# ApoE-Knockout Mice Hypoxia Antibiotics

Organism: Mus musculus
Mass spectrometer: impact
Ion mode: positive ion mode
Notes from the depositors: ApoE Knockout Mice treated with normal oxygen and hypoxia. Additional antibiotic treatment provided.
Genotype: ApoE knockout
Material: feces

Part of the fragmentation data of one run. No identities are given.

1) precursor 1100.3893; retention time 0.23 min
204.087 100
366.138 74
138.054 40
168.065 31
537.209 24
274.094 24
186.077 22
163.058 19
334.136 19
407.164 18
325.107 16
145.053 14
528.191 13
144.066 13
292.104 12
321.137 12
529.201 11
290.089 10
694.759 10
126.053 9
300.118 9
367.142 9

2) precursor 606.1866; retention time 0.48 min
172.072 100
348.103 79
126.079 18
128.046 16
349.106 14
173.074 9
141.017 8
217.118 5
85.030 4

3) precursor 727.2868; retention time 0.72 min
274.092 100
204.087 29
197.046 27
292.104 25
300.119 25
506.243 24
399.185 24
167.034 24
256.081 14
196.061 13
126.057 13
186.076 12
318.126 12
417.196 12
215.054 11
121.029 11
507.243 10
214.072 9
138.056 9
179.035 9
168.064 9
275.094 9

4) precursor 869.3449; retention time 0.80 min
274.091 100
292.103 30
555.240 26
573.250 26
789.358 25
167.035 18
217.120 17
121.027 16
603.294 15
186.077 14
204.086 14
232.081 14
197.043 13
275.093 12
790.365 12
622.025 12
179.032 10
256.081 10
348.103 9
151.040 9
196.058 9
366.136 8

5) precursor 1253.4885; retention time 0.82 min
204.087 100
274.093 74
495.182 60
292.103 55
306.166 40
186.076 34
800.337 29
509.244 20
657.234 20
366.139 20
189.089 16
1253.485 13
126.055 13
138.055 11
948.325 11
307.168 10
496.184 10
293.107 9
168.066 9
275.097 9
801.347 8
962.390 8

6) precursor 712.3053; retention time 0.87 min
274.093 100
679.360 60
476.282 40
292.103 34
197.045 32
680.363 29
167.034 29
121.028 23
256.083 21
196.061 16
477.285 15
138.055 15
232.082 14
681.366 14
186.078 12
214.071 12
179.034 11
275.097 10
215.056 10
204.087 10
259.143 8
184.060 8

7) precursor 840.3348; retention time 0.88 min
274.093 100
732.339 37
292.103 30
217.119 26
480.209 25
498.219 22
167.035 21
516.235 20
186.077 20
204.085 19
197.046 19
733.341 16
121.029 14
462.201 12
275.093 12
256.083 10
232.080 10
366.136 10
214.073 9
310.143 9
151.039 8
282.149 8

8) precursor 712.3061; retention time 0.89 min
274.092 100
679.360 69
476.282 46
197.045 37
292.103 31
680.365 28
167.035 23
121.029 22
477.282 21
214.071 17
179.035 17
275.093 14
259.140 13
204.086 13
256.081 12
196.061 11
186.076 11
232.083 9
215.055 9
126.056 9
175.119 8
182.045 8

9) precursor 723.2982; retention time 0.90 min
274.092 100
204.086 48
232.083 47
167.033 45
126.054 44
217.121 44
138.055 31
121.029 28
555.244 28
603.298 28
369.174 27
314.084 24
573.249 23
197.045 22
292.100 22
186.075 22
366.145 22
256.081 18
179.036 16
171.078 16
387.188 14
168.064 14

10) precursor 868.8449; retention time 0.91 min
274.092 100
204.087 37
789.361 34
292.103 30
555.243 23
197.044 21
275.097 19
167.034 18
573.252 16
217.117 15
603.298 15
186.077 14
256.084 13
121.029 12
179.034 12
622.031 11
214.069 11
215.057 10
369.179 10
495.184 10
790.364 10
232.083 9

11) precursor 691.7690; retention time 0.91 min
274.092 100
167.034 37
204.088 34
292.104 30
197.046 28
219.135 27
214.072 26
435.208 23
186.077 21
201.124 18
126.056 17
138.057 17
256.084 15
121.028 13
275.094 12
436.212 11
168.066 10
199.076 10
179.036 9
182.043 8
122.032 8
166.053 8

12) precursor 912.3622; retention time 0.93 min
274.092 100
292.102 34
660.284 23
204.086 22
642.273 18
876.385 16
167.033 16
256.081 15
877.397 14
275.095 13
197.044 12
186.075 10
217.120 9
215.054 9
603.297 8
121.029 8
196.059 7
232.081 7
661.284 7
126.057 7
214.070 7
366.140 6

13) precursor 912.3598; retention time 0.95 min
274.092 100
292.102 34
660.278 25
876.389 24
877.390 16
204.087 12
661.287 12
275.096 11
167.035 11
197.045 11
256.082 10
217.120 10
186.075 9
179.034 8
121.029 8
642.270 8
559.236 7
603.303 6
624.265 6
604.292 6
168.040 6
232.083 5

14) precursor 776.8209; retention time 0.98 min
274.092 100
292.102 31
605.313 29
197.044 25
167.034 22
516.262 19
204.088 18
417.198 17
498.255 17
186.076 16
399.187 15
606.319 15
256.082 15
144.068 14
275.095 14
232.082 14
126.056 13
179.035 13
381.180 13
215.060 11
229.117 11
300.118 11

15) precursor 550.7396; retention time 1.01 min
215.139 100
274.090 33
197.040 28
126.054 27
167.036 26
186.077 23
121.030 22
275.101 21
204.089 20
426.235 20
184.107 18
182.047 16
144.065 16
214.073 15
120.044 15
409.212 15
178.045 14
138.055 13
185.094 12
212.102 12
96.042 12
119.032 12

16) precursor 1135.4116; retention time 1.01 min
274.092 100
204.087 96
366.140 91
292.104 48
138.055 37
168.067 27
657.238 23
367.139 18
857.314 18
167.035 17
528.192 16
275.094 15
205.091 12
197.044 11
186.078 10
874.338 9
256.081 8
690.236 8
1077.414 8
276.095 7
179.035 6
658.229 6

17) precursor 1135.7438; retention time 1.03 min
274.092 100
204.087 86
366.139 69
292.103 61
168.065 33
138.055 28
657.235 24
367.141 21
186.078 18
205.091 13
167.034 12
126.052 11
275.095 10
658.228 9
256.080 9
690.242 8
179.035 8
215.058 8
528.196 8
554.216 7
857.312 7
1078.397 7

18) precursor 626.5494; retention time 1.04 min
623.031 100
624.031 64
541.010 15
167.035 14
274.093 14
197.047 13
542.009 12
622.031 12
144.066 11
292.097 9
151.042 9
126.055 9
186.077 8
478.990 8
625.030 8
179.036 8
560.022 7
353.958 7
123.045 7
215.052 7
369.119 7
540.001 7

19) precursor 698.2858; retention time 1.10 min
274.091 100
167.035 61
204.087 57
197.043 54
234.108 47
292.101 35
179.035 32
196.062 30
448.235 30
232.083 29
186.076 28
214.073 28
126.054 27
329.181 27
215.142 26
215.055 23
256.083 23
187.145 21
168.064 20
155.041 19
121.030 19
275.093 17

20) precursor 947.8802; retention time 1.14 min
274.094 100
204.089 33
292.104 32
167.035 22
186.077 20
256.082 18
731.317 18
713.307 16
197.043 12
495.185 11
232.079 11
732.319 11
179.033 9
138.055 9
275.091 9
215.055 9
238.069 9
205.086 8
217.118 8
714.312 7
345.134 7
168.069 7

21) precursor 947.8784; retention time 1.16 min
274.092 100
204.087 27
292.102 23
167.034 20
731.323 20
275.095 18
366.136 13
713.302 13
186.075 12
197.045 12
256.081 10
126.055 9
603.300 9
217.124 8
168.068 8
168.041 7
276.107 6
182.048 6
732.331 6
495.185 6
121.029 6
293.110 6

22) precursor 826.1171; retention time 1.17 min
622.030 100
188.071 60
623.030 21
205.096 13
189.075 9
204.088 5
274.090 4
159.088 4
132.081 3
178.053 3

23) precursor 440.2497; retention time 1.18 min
213.122 100
200.141 26
183.111 22
169.126 20
230.113 19
155.116 17
227.106 16
235.138 15
116.068 13
229.128 13
141.103 12
228.113 11
280.168 10
86.100 10
279.116 10
227.062 9
261.105 9
310.166 9
138.059 9
234.095 9
159.068 8
177.002 8

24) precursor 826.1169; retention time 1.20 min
622.027 100
188.071 48
623.031 19
205.098 10
159.092 5
540.004 5
138.058 4
435.202 4
274.095 3
146.061 3
622.954 3

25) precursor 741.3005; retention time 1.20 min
274.093 100
534.280 28
197.046 26
232.079 26
292.104 24
204.088 23
179.036 21
306.166 21
275.093 20
121.027 19
189.085 19
229.119 18
256.081 18
535.276 18
168.068 17
498.260 17
186.074 16
215.055 16
167.032 15
622.018 15
316.139 14
138.060 12

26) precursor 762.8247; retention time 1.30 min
274.092 100
292.100 41
167.034 38
214.069 34
577.319 32
196.060 26
238.075 22
359.187 18
197.046 18
204.083 18
578.325 17
126.054 17
172.057 16
229.120 15
232.082 15
275.091 14
256.082 14
389.205 14
189.124 13
112.038 13
242.114 13
138.059 12

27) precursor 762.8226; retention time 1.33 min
274.092 100
577.318 44
292.103 34
197.046 27
168.068 26
460.242 24
442.229 24
256.085 22
167.032 22
186.079 21
138.056 17
179.033 17
204.088 17
272.126 17
371.190 15
126.055 14
214.070 14
578.328 14
275.095 12
461.240 12
150.049 11
229.156 11

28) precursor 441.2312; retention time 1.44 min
169.134 100
227.103 74
197.128 49
213.126 20
116.070 19
188.067 16
160.044 12
326.169 12
244.130 12
198.137 9
200.141 9
181.098 9
209.089 9
130.049 9
183.119 9
389.164 8
302.021 8
108.048 8
225.133 8
154.951 7
88.953 7
184.084 7

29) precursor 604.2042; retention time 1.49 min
324.138 100
307.112 69
174.058 54
160.044 41
175.090 40
191.086 33
325.140 31
189.070 25
261.107 24
279.118 24
106.065 23
192.054 23
368.124 22
128.055 21
326.128 20
135.059 19
250.089 19
147.092 19
176.091 15
126.055 15
144.067 12
280.116 12

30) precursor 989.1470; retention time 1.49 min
324.137 100
307.112 48
368.125 32
175.087 21
325.141 19
279.116 16
174.059 14
308.116 12
191.085 11
160.044 10
106.066 8
189.070 8
151.089 8
326.135 8
369.133 8
209.091 8
261.108 6
278.134 6
204.087 6
147.091 6
192.064 5
280.114 5
